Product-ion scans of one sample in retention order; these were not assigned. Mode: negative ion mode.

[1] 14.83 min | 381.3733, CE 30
mass/charge & I \\
51.672 & 842 \\
59.442 & 822 \\
62.238 & 755 \\
97.191 & 826 \\
217.004 & 1000 \\
319.656 & 778 \\

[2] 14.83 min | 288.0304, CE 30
mass/charge & I \\
59.014 & 1000 \\
81.990 & 14 \\
185.963 & 50 \\
203.973 & 111 \\
227.973 & 167 \\
228.982 & 29 \\

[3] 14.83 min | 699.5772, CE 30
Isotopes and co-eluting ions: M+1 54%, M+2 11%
mass/charge & I \\
421.729 & 1000 \\
456.271 & 869 \\
514.371 & 947 \\
565.463 & 867 \\

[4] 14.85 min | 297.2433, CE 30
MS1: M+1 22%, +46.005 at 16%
mass/charge & I \\
297.173 & 62 \\
297.203 & 72 \\
297.243 & 1000 \\
297.282 & 180 \\

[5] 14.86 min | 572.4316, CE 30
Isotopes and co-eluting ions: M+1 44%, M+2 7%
mass/charge & I \\
65.023 & 23 \\
233.155 & 29 \\
572.432 & 1000 \\

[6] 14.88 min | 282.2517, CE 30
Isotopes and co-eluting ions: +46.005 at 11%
mass/charge & I \\
128.096 & 67 \\
241.068 & 76 \\
282.252 & 1000 \\

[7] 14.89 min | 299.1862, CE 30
mass/charge & I \\
59.014 & 1000 \\
63.996 & 272 \\
68.091 & 277 \\
87.009 & 467 \\
118.896 & 272 \\
217.004 & 855 \\
272.741 & 275 \\
299.189 & 739 \\

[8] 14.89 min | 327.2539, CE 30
mass/charge & I \\
59.014 & 565 \\
67.006 & 180 \\
84.027 & 199 \\
125.033 & 232 \\
327.257 & 1000 \\

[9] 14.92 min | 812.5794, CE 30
mass/charge & I \\
97.110 & 25 \\
231.047 & 30 \\
238.747 & 22 \\
269.248 & 291 \\
279.235 & 40 \\
281.210 & 53 \\
281.248 & 1000 \\
282.254 & 79 \\
295.266 & 59 \\
307.264 & 663 \\
403.262 & 61 \\
466.297 & 39 \\
730.539 & 251 \\
731.548 & 28 \\
812.585 & 136 \\

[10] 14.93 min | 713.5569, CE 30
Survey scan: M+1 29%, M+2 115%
mass/charge & I \\
265.217 & 1000 \\
265.253 & 56 \\
279.233 & 923 \\
281.249 & 190 \\
434.307 & 38 \\
452.316 & 107 \\
466.331 & 108 \\

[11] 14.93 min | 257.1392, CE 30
mass/charge & I \\
57.035 & 489 \\
59.014 & 464 \\
87.009 & 709 \\
153.092 & 536 \\
197.083 & 278 \\
204.810 & 261 \\
257.141 & 1000 \\

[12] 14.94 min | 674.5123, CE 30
mass/charge & I \\
197.229 & 131 \\
227.201 & 1000 \\
228.207 & 712 \\
241.218 & 597 \\
464.513 & 141 \\

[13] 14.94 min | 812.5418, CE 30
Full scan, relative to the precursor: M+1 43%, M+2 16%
mass/charge & I \\
110.057 & 24 \\
255.235 & 30 \\
269.248 & 281 \\
281.209 & 50 \\
281.249 & 1000 \\
282.253 & 50 \\
295.265 & 43 \\
307.264 & 416 \\
403.263 & 73 \\
466.291 & 37 \\
638.703 & 24 \\
730.536 & 216 \\
780.546 & 31 \\

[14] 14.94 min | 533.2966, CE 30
mass/charge & I \\
59.014 & 1000 \\
61.988 & 692 \\
112.985 & 597 \\
138.928 & 588 \\
261.215 & 546 \\
389.986 & 605 \\
456.292 & 571 \\

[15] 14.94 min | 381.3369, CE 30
mass/charge & I \\
111.030 & 1000 \\
172.902 & 977 \\
270.218 & 918 \\

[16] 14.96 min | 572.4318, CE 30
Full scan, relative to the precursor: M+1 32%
mass/charge & I \\
64.794 & 72 \\
100.933 & 95 \\
131.534 & 81 \\
314.102 & 85 \\
572.433 & 1000 \\

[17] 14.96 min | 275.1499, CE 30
mass/charge & I \\
59.014 & 973 \\
86.864 & 422 \\
87.009 & 434 \\
99.045 & 324 \\
143.072 & 366 \\
162.837 & 337 \\
175.194 & 438 \\
209.040 & 360 \\
234.889 & 323 \\
275.152 & 1000 \\

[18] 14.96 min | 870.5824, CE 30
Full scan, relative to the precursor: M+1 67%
mass/charge & I \\
277.219 & 142 \\
281.248 & 1000 \\
281.286 & 57 \\
311.298 & 53 \\
524.340 & 52 \\
788.579 & 375 \\
789.589 & 58 \\

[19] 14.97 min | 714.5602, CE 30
mass/charge & I \\
253.216 & 27 \\
265.217 & 1000 \\
266.221 & 63 \\
267.235 & 12 \\
279.233 & 256 \\
280.237 & 13 \\
448.319 & 43 \\
452.314 & 14 \\
466.330 & 81 \\

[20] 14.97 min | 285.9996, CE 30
mass/charge & I \\
59.014 & 1000 \\
81.003 & 274 \\

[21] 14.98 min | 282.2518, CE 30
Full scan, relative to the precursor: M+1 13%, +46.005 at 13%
mass/charge & I \\
102.941 & 65 \\
102.952 & 69 \\
203.891 & 75 \\
282.252 & 1000 \\

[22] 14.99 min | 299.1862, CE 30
mass/charge & I \\
59.014 & 990 \\
87.009 & 604 \\
113.061 & 382 \\
113.133 & 291 \\
217.005 & 577 \\
217.212 & 348 \\
299.190 & 1000 \\

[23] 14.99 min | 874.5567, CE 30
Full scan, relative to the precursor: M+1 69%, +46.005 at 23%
mass/charge & I \\
257.229 & 156 \\
281.248 & 169 \\
301.217 & 1000 \\
311.296 & 641 \\
632.674 & 138 \\
710.856 & 132 \\
765.281 & 135 \\
792.547 & 222 \\
811.433 & 159 \\

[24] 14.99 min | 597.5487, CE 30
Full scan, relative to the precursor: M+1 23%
mass/charge & I \\
65.996 & 996 \\
87.847 & 1000 \\
102.536 & 937 \\
110.611 & 938 \\
129.552 & 903 \\
388.658 & 942 \\

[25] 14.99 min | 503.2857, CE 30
mass/charge & I \\
59.014 & 1000 \\
63.992 & 394 \\
126.079 & 396 \\
284.738 & 495 \\

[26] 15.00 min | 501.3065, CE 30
mass/charge & I \\
58.929 & 304 \\
59.014 & 1000 \\
79.891 & 285 \\
232.271 & 314 \\

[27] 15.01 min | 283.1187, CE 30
mass/charge & I \\
127.839 & 1000 \\

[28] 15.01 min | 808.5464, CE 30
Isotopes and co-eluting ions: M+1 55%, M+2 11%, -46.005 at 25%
mass/charge & I \\
90.060 & 20 \\
281.249 & 1000 \\
282.251 & 48 \\
444.288 & 40 \\
462.301 & 54 \\
726.546 & 229 \\

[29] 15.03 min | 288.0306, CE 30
mass/charge & I \\
50.009 & 17 \\
59.014 & 1000 \\
59.983 & 15 \\
91.042 & 15 \\
185.963 & 48 \\
203.972 & 125 \\
227.973 & 185 \\
228.981 & 34 \\
284.168 & 16 \\

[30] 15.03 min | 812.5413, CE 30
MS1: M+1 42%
mass/charge & I \\
267.234 & 162 \\
269.248 & 363 \\
281.249 & 1000 \\
282.251 & 123 \\
283.263 & 65 \\
295.265 & 89 \\
307.265 & 77 \\
403.263 & 84 \\
466.301 & 77 \\
730.542 & 273 \\

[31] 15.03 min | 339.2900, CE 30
mass/charge & I \\
181.144 & 80 \\
339.290 & 1000 \\

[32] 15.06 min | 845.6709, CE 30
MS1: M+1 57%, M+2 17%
mass/charge & I \\
168.043 & 744 \\
267.236 & 564 \\
269.249 & 619 \\
281.250 & 1000 \\
283.264 & 588 \\
295.262 & 898 \\
485.445 & 447 \\
772.594 & 516 \\

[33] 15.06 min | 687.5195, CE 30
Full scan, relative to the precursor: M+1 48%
mass/charge & I \\
121.011 & 856 \\
127.419 & 775 \\
149.668 & 1000 \\
550.977 & 895 \\

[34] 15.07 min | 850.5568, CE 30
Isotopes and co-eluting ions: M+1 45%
mass/charge & I \\
129.941 & 39 \\
168.044 & 100 \\
168.955 & 34 \\
247.825 & 35 \\
283.265 & 306 \\
305.249 & 1000 \\
306.254 & 74 \\
313.037 & 35 \\
480.312 & 77 \\
768.552 & 228 \\
775.630 & 81 \\
776.639 & 196 \\

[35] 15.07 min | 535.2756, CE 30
mass/charge & I \\
59.014 & 1000 \\
95.088 & 506 \\
97.065 & 479 \\
121.030 & 548 \\
326.677 & 482 \\

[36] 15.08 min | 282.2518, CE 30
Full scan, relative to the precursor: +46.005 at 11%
mass/charge & I \\
223.184 & 65 \\
229.041 & 66 \\
234.230 & 79 \\
282.252 & 1000 \\

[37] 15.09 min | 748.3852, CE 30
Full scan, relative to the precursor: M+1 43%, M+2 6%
mass/charge & I \\
85.379 & 884 \\
307.194 & 994 \\
339.677 & 930 \\
410.013 & 1000 \\

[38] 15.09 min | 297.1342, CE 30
mass/charge & I \\
121.030 & 1000 \\

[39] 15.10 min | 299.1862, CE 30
mass/charge & I \\
59.014 & 1000 \\
87.009 & 332 \\
123.043 & 290 \\
196.116 & 338 \\
217.004 & 810 \\
299.189 & 955 \\

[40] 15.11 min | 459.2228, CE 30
mass/charge & I \\
59.014 & 1000 \\
87.009 & 338 \\
88.954 & 317 \\
113.061 & 405 \\
162.984 & 392 \\
219.203 & 361 \\
395.946 & 342 \\

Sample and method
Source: Caenorhabditis elegans
Acquired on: Thermo Orbitrap ID-X Tribrid
Study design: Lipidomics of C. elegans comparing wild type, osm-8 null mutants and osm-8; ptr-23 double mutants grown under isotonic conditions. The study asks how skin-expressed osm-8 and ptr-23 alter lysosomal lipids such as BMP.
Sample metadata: method: negative mode lipidomics, C18; genotype: osm-8(dr170) mutant; time: day 1 adult; material: whole worms (day 1 adults); medium: NGM plates with OP50, 51 mM NaCl
Data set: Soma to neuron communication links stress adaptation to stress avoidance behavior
